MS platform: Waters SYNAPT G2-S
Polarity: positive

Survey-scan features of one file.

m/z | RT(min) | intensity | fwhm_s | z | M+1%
393.208 | 6.47 | 1.1e2 | 11 | - | -
385.065 | 6.52 | 1.2e2 | 23 | - | -
177.129 | 6.54 | 1.4e2 | 33 | - | -
853.177 | 6.61 | 2.6e2 | 10 | - | -
172.945 | 6.61 | 2.3e2 | 15 | - | -
404.041 | 6.61 | 1.5e2 | 9 | - | -
102.969 | 6.61 | 1.2e2 | 15 | - | -
910.082 | 6.63 | 2.4e2 | 13 | - | -
182.192 | 6.63 | 2.1e2 | 25 | - | -
84.996 | 6.63 | 1.5e2 | 22 | - | -
466.543 | 6.65 | 2.2e2 | 13 | - | -
445.558 | 6.71 | 2.5e2 | 12 | - | -
873.135 | 6.71 | 1.9e2 | 14 | - | -
142.035 | 6.71 | 1.9e2 | 27 | - | -
852.181 | 6.73 | 3.2e2 | 17 | - | -
219.058 | 6.76 | 1.7e2 | 16 | - | -
415.254 | 6.78 | 3.6e2 | 20 | - | -
149.024 | 6.80 | 3.0e2 | 22 | - | -
443.585 | 6.80 | 2.5e2 | 14 | - | -
99.979 | 6.80 | 2.1e2 | 16 | - | -
508.008 | 6.80 | 1.8e2 | 14 | - | -
384.558 | 6.82 | 1.6e2 | 15 | - | -
517.695 | 6.85 | 1.7e2 | 20 | - | -
550.338 | 6.86 | 1.9e2 | 10 | - | -
367.260 | 6.86 | 1.1e2 | 7 | - | -
281.100 | 6.88 | 1.0e2 | 8 | - | -
187.126 | 6.92 | 2.0e2 | 10 | - | -
429.034 | 6.92 | 1.8e2 | 12 | - | -
437.240 | 6.92 | 1.8e2 | 16 | - | -
366.145 | 6.96 | 2.5e2 | 5 | - | -
130.933 | 6.96 | 8.3e1 | 8 | - | -
157.043 | 6.97 | 2.1e2 | 5 | - | -
772.205 | 6.97 | 1.9e2 | 3 | - | -
851.156 | 6.99 | 3.0e2 | 7 | - | -
792.180 | 6.99 | 1.4e2 | 5 | - | -
161.097 | 7.00 | 1.9e2 | 11 | - | -
157.975 | 7.00 | 1.5e2 | 3 | - | -
852.147 | 7.00 | 1.1e2 | 8 | - | -
771.197 | 7.02 | 2.8e2 | 8 | - | -
139.123 | 7.02 | 2.6e2 | 4 | - | -
187.145 | 7.03 | 2.5e2 | 7 | - | -
219.056 | 7.03 | 1.8e2 | 7 | - | -
182.153 | 7.05 | 1.5e2 | 12 | - | -
432.283 | 7.06 | 2.6e2 | 9 | - | -
172.943 | 7.06 | 1.9e2 | 20 | - | -
760.234 | 7.06 | 9.4e1 | 7 | - | -
770.207 | 7.07 | 2.8e2 | 10 | - | -
769.116 | 7.09 | 3.4e2 | 4 | - | -
128.955 | 7.09 | 2.5e2 | 10 | - | -
380.120 | 7.09 | 2.2e2 | 23 | - | -
503.303 | 7.09 | 1.4e2 | 6 | - | -
790.102 | 7.09 | 1.0e2 | 9 | - | -
159.059 | 7.14 | 1.8e2 | 7 | - | -
164.128 | 7.14 | 9.3e1 | 6 | - | -
187.142 | 7.16 | 2.8e2 | 7 | - | -
275.048 | 7.18 | 1.9e2 | 29 | - | -
157.043 | 7.18 | 1.3e2 | 9 | - | -
520.339 | 7.20 | 2.2e2 | 13 | - | -
461.614 | 7.20 | 2.1e2 | 10 | - | -
261.128 | 7.20 | 2.0e2 | 5 | - | -
102.969 | 7.21 | 3.0e2 | 3 | - | -
362.257 | 7.21 | 1.5e2 | 11 | - | -
262.982 | 7.21 | 1.4e2 | 7 | - | -
326.232 | 7.22 | 1.5e2 | 6 | - | -
125.025 | 7.22 | 1.4e2 | 14 | - | -
689.164 | 7.24 | 1.6e2 | 4 | - | -
142.036 | 7.28 | 2.0e2 | 16 | - | -
183.113 | 7.30 | 3.6e2 | 7 | - | -
170.130 | 7.30 | 1.8e2 | 25 | - | -
384.239 | 7.33 | 2.9e2 | 6 | - | -
177.129 | 7.33 | 1.7e2 | 13 | - | -
385.067 | 7.33 | 1.7e2 | 9 | - | -
338.966 | 7.33 | 1.6e2 | 11 | - | -
460.277 | 7.35 | 2.0e2 | 8 | - | -
521.335 | 7.35 | 1.5e2 | 9 | - | -
547.334 | 7.36 | 1.3e2 | 11 | - | -
240.987 | 7.37 | 2.5e2 | 13 | - | -
479.094 | 7.37 | 2.0e2 | 5 | - | -
157.975 | 7.37 | 1.7e2 | 20 | - | -
365.105 | 7.39 | 2.7e2 | 11 | - | -
359.102 | 7.41 | 3.0e2 | 7 | - | -
170.129 | 7.41 | 1.7e2 | 8 | - | -
341.095 | 7.44 | 2.9e2 | 6 | - | -
339.229 | 7.44 | 2.2e2 | 6 | - | -
380.119 | 7.45 | 2.9e2 | 9 | - | -
187.144 | 7.45 | 2.2e2 | 11 | - | -
395.258 | 7.45 | 1.5e2 | 8 | - | -
433.600 | 7.47 | 2.2e2 | 10 | - | -
395.251 | 7.47 | 2.0e2 | 32 | - | -
159.059 | 7.48 | 1.9e2 | 22 | - | -
293.108 | 7.48 | 1.7e2 | 11 | - | -
199.181 | 7.48 | 1.5e2 | 14 | - | -
125.027 | 7.50 | 2.7e2 | 6 | - | -
126.023 | 7.50 | 2.6e2 | 12 | - | -
384.570 | 7.50 | 2.5e2 | 8 | - | -
339.176 | 7.50 | 2.2e2 | 10 | - | -
226.193 | 7.50 | 1.7e2 | 6 | - | -
1006.485 | 7.54 | 3.1e2 | 10 | 3 | 124
740.464 | 7.55 | 3.2e2 | 6 | - | -
139.124 | 7.55 | 2.2e2 | 33 | - | -
755.369 | 7.56 | 3.4e2 | 5 | - | -
750.872 | 7.57 | 2.6e2 | 5 | - | -
366.140 | 7.57 | 1.9e2 | 4 | - | -
428.033 | 7.61 | 3.2e2 | 5 | - | -
741.466 | 7.61 | 1.3e2 | 5 | - | -
273.168 | 7.62 | 3.2e2 | 5 | - | -
850.156 | 7.69 | 3.3e2 | 7 | - | -
236.167 | 7.69 | 2.9e2 | 18 | - | -
126.023 | 7.70 | 1.9e2 | 4 | - | -
365.103 | 7.72 | 1.9e2 | 5 | - | -
828.518 | 7.72 | 1.7e2 | 7 | - | -
395.253 | 7.76 | 1.5e2 | 6 | - | -
1078.511 | 7.79 | 3.6e2 | 11 | - | -
759.236 | 7.81 | 3.3e2 | 18 | - | -
197.128 | 7.81 | 2.7e2 | 10 | - | -
100.113 | 7.83 | 3.4e2 | 10 | - | -
170.128 | 7.86 | 2.1e2 | 11 | - | -
769.127 | 7.88 | 2.7e2 | 8 | - | -
82.998 | 8.18 | 2.9e2 | 10 | - | -
252.197 | 8.21 | 3.4e2 | 7 | - | -
384.236 | 9.71 | 3.4e2 | 5 | - | -
1034.385 | 9.74 | 3.1e2 | 4 | - | -
329.278 | 9.80 | 3.0e2 | 17 | - | -
183.113 | 9.92 | 3.1e2 | 24 | - | -
730.743 | 10.17 | 2.7e2 | 15 | - | -
784.512 | 10.26 | 2.7e2 | 23 | - | -
510.687 | 10.26 | 2.5e2 | 26 | - | -
379.257 | 10.32 | 3.3e2 | 33 | - | -
345.246 | 10.35 | 3.2e2 | 28 | - | -
723.410 | 10.50 | 2.4e2 | 14 | - | -
475.650 | 10.50 | 1.8e2 | 25 | - | -
124.965 | 10.51 | 2.9e2 | 28 | - | -
365.108 | 10.54 | 2.3e2 | 25 | - | -
149.025 | 10.54 | 1.6e2 | 18 | - | -
334.222 | 10.56 | 3.0e2 | 51 | - | -
788.477 | 10.56 | 2.6e2 | 19 | - | -
59.061 | 10.56 | 2.3e2 | 14 | - | -
909.538 | 10.56 | 1.9e2 | 14 | - | -
385.565 | 10.59 | 2.9e2 | 27 | - | -
254.212 | 10.64 | 2.0e2 | 40 | - | -
311.127 | 10.67 | 3.6e2 | 15 | - | -
832.505 | 10.67 | 3.5e2 | 10 | - | -
790.109 | 10.67 | 2.7e2 | 54 | - | -
357.277 | 10.67 | 2.1e2 | 43 | - | -
373.308 | 10.71 | 3.2e2 | 59 | - | -
183.113 | 10.71 | 2.1e2 | 18 | - | -
645.396 | 10.71 | 2.0e2 | 16 | - | -
161.058 | 10.74 | 2.3e2 | 27 | - | -
124.087 | 10.77 | 2.8e2 | 43 | - | -
523.356 | 10.77 | 2.8e2 | 18 | - | -
1092.293 | 10.77 | 2.7e2 | 13 | - | -
1077.343 | 10.80 | 3.3e2 | 33 | - | -
518.695 | 10.86 | 2.7e2 | 13 | - | -
293.208 | 10.89 | 3.0e2 | 13 | - | -
285.293 | 10.89 | 1.7e2 | 21 | - | -
553.294 | 10.89 | 1.2e2 | 18 | - | -
1005.323 | 10.92 | 2.8e2 | 13 | - | -
319.229 | 10.96 | 3.1e2 | 13 | - | -
511.190 | 10.96 | 2.0e2 | 15 | - | -
391.343 | 10.99 | 2.9e2 | 18 | - | -
1099.321 | 10.99 | 1.8e2 | 15 | - | -
379.255 | 11.02 | 3.2e2 | 34 | - | -
308.207 | 11.02 | 1.9e2 | 56 | - | -
451.300 | 11.08 | 3.3e2 | 26 | - | -
522.652 | 11.08 | 2.8e2 | 33 | - | -
105.035 | 11.11 | 3.5e2 | 15 | - | -
199.181 | 11.11 | 2.4e2 | 24 | - | -
885.548 | 11.11 | 2.1e2 | 22 | - | -
563.252 | 11.11 | 1.9e2 | 11 | - | -
397.287 | 11.14 | 3.1e2 | 14 | - | -
149.025 | 11.17 | 2.0e2 | 20 | - | -
604.540 | 11.17 | 1.9e2 | 17 | - | -
291.196 | 11.17 | 1.6e2 | 20 | - | -
770.133 | 11.26 | 2.5e2 | 13 | - | -
858.505 | 11.26 | 2.5e2 | 19 | - | -
1020.374 | 11.26 | 1.7e2 | 13 | - | -
159.059 | 11.29 | 3.6e2 | 52 | - | -
812.554 | 11.29 | 1.6e2 | 15 | - | -
319.226 | 11.33 | 3.0e2 | 45 | - | -
859.540 | 11.33 | 2.8e2 | 20 | - | -
496.417 | 11.33 | 2.2e2 | 23 | - | -
310.235 | 11.36 | 3.3e2 | 15 | - | -
183.114 | 11.36 | 3.2e2 | 22 | - | -
516.680 | 11.36 | 3.1e2 | 13 | - | -
247.242 | 11.36 | 2.9e2 | 26 | - | -
649.516 | 11.39 | 2.5e2 | 33 | - | -
384.238 | 11.39 | 1.8e2 | 13 | - | -
371.163 | 11.43 | 3.5e2 | 37 | - | -
1004.324 | 11.43 | 3.4e2 | 15 | - | -
280.265 | 11.43 | 2.9e2 | 20 | - | -
413.265 | 11.43 | 2.3e2 | 35 | - | -
786.518 | 11.43 | 1.9e2 | 23 | - | -
620.785 | 11.48 | 2.8e2 | 15 | - | -
885.533 | 11.48 | 2.4e2 | 26 | - | -
1077.332 | 11.48 | 2.0e2 | 26 | - | -
614.521 | 11.48 | 1.6e2 | 17 | - | -
461.323 | 11.51 | 3.4e2 | 46 | - | -
399.179 | 11.51 | 3.3e2 | 19 | - | -
330.253 | 11.51 | 2.4e2 | 32 | - | -
899.500 | 11.51 | 2.4e2 | 18 | - | -
808.510 | 11.51 | 1.6e2 | 20 | - | -
263.238 | 11.54 | 3.3e2 | 34 | - | -
439.264 | 11.54 | 2.4e2 | 18 | - | -
299.261 | 11.54 | 2.0e2 | 23 | - | -
911.558 | 11.54 | 2.0e2 | 20 | - | -
369.243 | 11.57 | 3.0e2 | 44 | - | -
513.368 | 11.57 | 3.0e2 | 18 | - | -
1007.337 | 11.57 | 2.4e2 | 8 | - | -
415.149 | 11.57 | 2.3e2 | 13 | - | -
443.312 | 11.57 | 2.1e2 | 13 | - | -
164.129 | 11.61 | 2.8e2 | 17 | - | -
523.357 | 11.61 | 2.0e2 | 15 | - | -
503.277 | 11.64 | 3.4e2 | 30 | - | -
308.090 | 11.64 | 3.0e2 | 9 | - | -
357.240 | 11.64 | 2.6e2 | 26 | - | -
139.123 | 11.64 | 2.4e2 | 54 | - | -
475.150 | 11.64 | 1.9e2 | 11 | - | -
441.298 | 11.69 | 2.8e2 | 18 | - | -
530.162 | 11.69 | 2.8e2 | 24 | - | -
813.543 | 11.73 | 2.8e2 | 20 | - | -
615.318 | 11.73 | 2.3e2 | 16 | - | -
593.334 | 11.73 | 1.7e2 | 24 | - | -
403.321 | 11.76 | 3.5e2 | 52 | - | -
460.183 | 11.76 | 2.6e2 | 26 | - | -
435.250 | 11.76 | 1.9e2 | 26 | - | -
1064.340 | 11.79 | 2.5e2 | 18 | - | -
133.086 | 11.83 | 3.5e2 | 41 | - | -
559.379 | 11.83 | 2.6e2 | 15 | - | -
379.252 | 11.83 | 1.9e2 | 17 | - | -
89.060 | 11.86 | 3.4e2 | 13 | - | -
497.342 | 11.86 | 2.9e2 | 45 | - | -
496.338 | 11.86 | 2.7e2 | 62 | - | -
618.304 | 11.86 | 1.7e2 | 15 | - | -
259.255 | 11.91 | 3.5e2 | 30 | - | -
254.213 | 11.91 | 2.8e2 | 38 | - | -
879.495 | 11.91 | 2.2e2 | 18 | - | -
882.310 | 11.95 | 3.4e2 | 30 | - | -
619.310 | 11.95 | 2.9e2 | 13 | - | -
573.278 | 11.95 | 2.7e2 | 17 | - | -
457.318 | 11.95 | 2.5e2 | 26 | - | -
124.025 | 11.95 | 2.4e2 | 22 | - | -
245.227 | 11.95 | 2.0e2 | 20 | - | -
329.245 | 11.98 | 3.4e2 | 17 | - | -
373.313 | 11.98 | 3.0e2 | 19 | - | -
540.446 | 11.98 | 2.9e2 | 26 | - | -
786.523 | 11.98 | 2.8e2 | 32 | - | -
1007.368 | 11.98 | 2.4e2 | 15 | - | -
357.277 | 12.01 | 2.9e2 | 20 | - | -
95.086 | 12.01 | 2.4e2 | 15 | - | -
584.473 | 12.01 | 2.1e2 | 20 | - | -
653.543 | 12.05 | 3.4e2 | 22 | - | -
929.512 | 12.05 | 2.6e2 | 66 | - | -
321.240 | 12.10 | 3.4e2 | 36 | - | -
327.232 | 12.10 | 3.0e2 | 13 | - | -
98.985 | 12.10 | 2.9e2 | 34 | - | -
561.398 | 12.10 | 2.8e2 | 15 | - | -
523.474 | 12.10 | 2.7e2 | 44 | - | -
97.101 | 12.10 | 2.6e2 | 19 | - | -
334.223 | 12.13 | 3.3e2 | 38 | - | -
925.507 | 12.13 | 3.1e2 | 15 | - | -
625.362 | 12.13 | 2.8e2 | 23 | - | -
646.792 | 12.13 | 2.6e2 | 58 | - | -
326.216 | 12.17 | 3.4e2 | 17 | - | -
599.291 | 12.17 | 3.4e2 | 34 | - | -
1078.346 | 12.17 | 3.2e2 | 17 | - | -
770.127 | 12.17 | 3.0e2 | 13 | - | -
672.410 | 12.17 | 3.0e2 | 21 | - | -
366.139 | 12.17 | 2.2e2 | 15 | - | -
345.246 | 12.20 | 3.3e2 | 38 | - | -
150.113 | 12.20 | 3.2e2 | 101 | - | -
452.394 | 12.20 | 3.1e2 | 36 | - | -
888.566 | 12.20 | 2.7e2 | 19 | - | -
738.509 | 12.20 | 2.2e2 | 15 | - | -
59.060 | 12.23 | 3.6e2 | 21 | - | -
536.666 | 12.23 | 3.5e2 | 15 | - | -
385.179 | 12.23 | 3.2e2 | 24 | - | -
159.059 | 12.23 | 3.2e2 | 19 | - | -
475.295 | 12.23 | 3.1e2 | 11 | - | -
301.141 | 12.27 | 3.1e2 | 11 | - | -
457.299 | 12.27 | 3.1e2 | 28 | - | -
489.317 | 12.27 | 2.6e2 | 15 | - | -
850.520 | 12.27 | 2.5e2 | 19 | - | -
399.308 | 12.32 | 3.2e2 | 27 | - | -
381.253 | 12.32 | 2.8e2 | 33 | - | -
345.276 | 12.32 | 2.5e2 | 21 | - | -
280.263 | 12.32 | 2.4e2 | 11 | - | -
963.791 | 12.35 | 3.2e2 | 21 | - | -
140.002 | 12.35 | 2.0e2 | 19 | - | -
532.386 | 12.39 | 2.7e2 | 27 | - | -
205.086 | 12.39 | 2.7e2 | 36 | - | -
702.496 | 12.42 | 3.6e2 | 27 | - | -
427.302 | 12.42 | 3.4e2 | 23 | - | -
421.349 | 12.42 | 2.7e2 | 27 | - | -
835.534 | 12.42 | 2.5e2 | 30 | - | -
626.361 | 12.42 | 2.0e2 | 13 | - | -
578.309 | 12.45 | 3.1e2 | 32 | - | -
567.233 | 12.45 | 2.8e2 | 25 | - | -
834.531 | 12.45 | 2.6e2 | 19 | - | -
526.312 | 12.49 | 3.6e2 | 17 | - | -
605.546 | 12.49 | 2.3e2 | 17 | - | -
512.411 | 12.54 | 3.5e2 | 30 | - | -
911.735 | 12.54 | 3.5e2 | 23 | - | -
900.507 | 12.54 | 3.2e2 | 76 | - | -
905.515 | 12.54 | 3.1e2 | 21 | - | -
526.432 | 12.54 | 2.6e2 | 19 | - | -
909.714 | 12.58 | 3.3e2 | 38 | - | -
807.501 | 12.58 | 2.6e2 | 27 | - | -
254.212 | 12.61 | 3.5e2 | 17 | - | -
702.535 | 12.61 | 3.4e2 | 9 | - | -
393.300 | 12.61 | 2.1e2 | 25 | - | -
955.751 | 12.64 | 3.2e2 | 23 | - | -
911.504 | 12.64 | 2.8e2 | 17 | - | -
384.313 | 12.64 | 2.2e2 | 15 | - | -
263.237 | 12.68 | 3.2e2 | 23 | - | -
808.520 | 12.68 | 3.1e2 | 19 | - | -
917.512 | 12.68 | 2.5e2 | 17 | - | -
822.519 | 12.68 | 2.4e2 | 8 | - | -
95.086 | 12.68 | 2.3e2 | 21 | - | -
483.368 | 12.68 | 2.2e2 | 21 | - | -
813.534 | 12.71 | 3.6e2 | 13 | - | -
711.493 | 12.71 | 2.9e2 | 27 | - | -
236.167 | 12.71 | 2.4e2 | 11 | - | -
930.745 | 12.71 | 2.2e2 | 11 | - | -
903.495 | 12.76 | 3.6e2 | 47 | - | -
797.523 | 12.80 | 3.5e2 | 23 | - | -
947.795 | 12.80 | 3.0e2 | 23 | - | -
308.295 | 12.80 | 2.9e2 | 29 | - | -
945.779 | 12.80 | 2.6e2 | 15 | - | -
359.293 | 12.80 | 2.0e2 | 17 | - | -
792.662 | 12.83 | 3.5e2 | 23 | - | -
638.520 | 12.83 | 3.4e2 | 93 | - | -
768.665 | 12.83 | 3.4e2 | 11 | - | -
885.710 | 12.83 | 3.3e2 | 15 | - | -
369.350 | 12.83 | 3.2e2 | 31 | - | -
439.380 | 12.83 | 2.3e2 | 21 | - | -
458.350 | 12.86 | 3.6e2 | 27 | - | -
701.531 | 12.86 | 3.2e2 | 31 | - | -
183.114 | 12.86 | 2.9e2 | 11 | - | -
607.351 | 12.86 | 2.8e2 | 21 | - | -
351.254 | 12.86 | 2.5e2 | 9 | - | -
417.334 | 12.86 | 2.0e2 | 15 | - | -
634.453 | 12.90 | 3.2e2 | 29 | - | -
790.588 | 12.90 | 3.2e2 | 21 | - | -
930.753 | 12.90 | 2.6e2 | 21 | - | -
399.326 | 12.95 | 3.5e2 | 25 | - | -
697.579 | 12.95 | 3.4e2 | 44 | - | -
688.164 | 12.95 | 3.3e2 | 21 | - | -
451.340 | 12.95 | 2.9e2 | 15 | - | -
455.348 | 12.95 | 2.6e2 | 19 | - | -
761.512 | 13.02 | 3.6e2 | 27 | - | -
861.535 | 13.02 | 3.6e2 | 19 | - | -
599.467 | 13.02 | 3.1e2 | 17 | - | -
772.515 | 13.02 | 2.9e2 | 34 | - | -
284.265 | 13.02 | 2.8e2 | 15 | - | -
931.537 | 13.05 | 3.1e2 | 13 | - | -
654.551 | 13.05 | 3.0e2 | 29 | - | -
363.289 | 13.09 | 3.3e2 | 27 | - | -
383.308 | 13.09 | 3.2e2 | 15 | - | -
133.087 | 13.09 | 2.6e2 | 15 | - | -
799.528 | 13.12 | 3.4e2 | 53 | - | -
435.275 | 13.12 | 3.2e2 | 25 | - | -
368.426 | 13.12 | 3.1e2 | 17 | - | -
519.405 | 13.12 | 3.1e2 | 32 | - | -
629.475 | 13.12 | 3.1e2 | 25 | - | -
833.523 | 13.12 | 3.0e2 | 19 | - | -
247.242 | 13.12 | 2.9e2 | 17 | - | -
520.510 | 13.12 | 2.8e2 | 31 | - | -
925.698 | 13.18 | 3.4e2 | 25 | - | -
932.783 | 13.18 | 3.0e2 | 32 | - | -
815.568 | 13.21 | 3.2e2 | 25 | - | -
269.267 | 13.21 | 2.7e2 | 34 | - | -
361.332 | 13.21 | 2.6e2 | 13 | - | -
945.783 | 13.21 | 2.6e2 | 30 | - | -
771.515 | 13.24 | 3.6e2 | 32 | - | -
616.508 | 13.24 | 3.2e2 | 19 | - | -
341.267 | 13.24 | 3.0e2 | 19 | - | -
327.290 | 13.24 | 2.5e2 | 15 | - | -
953.735 | 13.24 | 2.4e2 | 10 | - | -
631.557 | 13.28 | 3.2e2 | 15 | - | -
89.060 | 13.28 | 3.1e2 | 40 | - | -
286.340 | 13.28 | 3.0e2 | 11 | - | -
603.290 | 13.28 | 2.5e2 | 29 | - | -
955.736 | 13.28 | 2.1e2 | 21 | - | -
284.294 | 13.34 | 3.6e2 | 29 | - | -
790.588 | 13.34 | 3.0e2 | 34 | - | -
689.529 | 13.40 | 2.9e2 | 29 | - | -
955.765 | 13.40 | 2.6e2 | 19 | - | -
769.605 | 13.43 | 2.9e2 | 15 | - | -
613.486 | 13.43 | 2.8e2 | 15 | - | -
733.558 | 13.50 | 3.4e2 | 23 | - | -
670.560 | 13.50 | 3.0e2 | 34 | - | -
820.509 | 13.50 | 2.4e2 | 27 | - | -
607.492 | 13.53 | 3.5e2 | 32 | - | -
295.227 | 13.53 | 2.6e2 | 19 | - | -
814.558 | 13.59 | 3.6e2 | 40 | - | -
928.701 | 13.59 | 3.5e2 | 23 | - | -
595.331 | 13.59 | 3.5e2 | 19 | - | -
825.660 | 13.59 | 3.2e2 | 25 | - | -
226.217 | 13.59 | 2.9e2 | 25 | - | -
533.417 | 13.62 | 3.5e2 | 38 | - | -
